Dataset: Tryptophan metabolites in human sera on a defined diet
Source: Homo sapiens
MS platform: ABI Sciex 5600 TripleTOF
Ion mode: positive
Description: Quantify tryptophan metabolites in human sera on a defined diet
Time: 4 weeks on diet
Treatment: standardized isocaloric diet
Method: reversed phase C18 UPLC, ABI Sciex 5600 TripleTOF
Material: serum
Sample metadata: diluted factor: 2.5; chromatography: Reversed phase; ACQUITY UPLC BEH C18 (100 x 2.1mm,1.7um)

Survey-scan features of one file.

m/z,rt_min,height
324.324,13.23,2.3e2
255.222,13.23,2.3e2
329.265,13.23,2.1e2
267.223,13.23,1.7e2
220.202,13.23,1.5e2
367.282,13.23,1.3e2
492.366,13.26,4.1e2
418.299,13.26,2.6e2
341.271,13.26,2.2e2
473.357,13.30,4.4e2
125.106,13.30,3.1e2
338.379,13.30,3.0e2
401.298,13.30,1.7e2
241.277,13.30,1.1e2
450.348,13.34,6.1e2
243.236,13.34,5.6e2
430.427,13.34,5.1e2
275.228,13.34,4.2e2
221.176,13.34,3.8e2
484.322,13.34,3.0e2
323.258,13.34,2.6e2
419.293,13.34,1.8e2
424.320,13.34,1.4e2
393.260,13.34,1.3e2
363.328,13.34,1.3e2
113.141,13.34,1.2e2
495.889,13.38,5.7e2
384.368,13.38,4.1e2
441.347,13.38,3.2e2
321.240,13.38,2.0e2
263.226,13.38,1.6e2
311.183,13.38,1.4e2
311.260,13.38,1.3e2
265.204,13.38,1.3e2
295.182,13.38,1.1e2
281.202,13.46,4.2e2
356.332,13.46,3.0e2
409.802,13.46,2.8e2
276.260,13.46,2.6e2
241.205,13.46,2.4e2
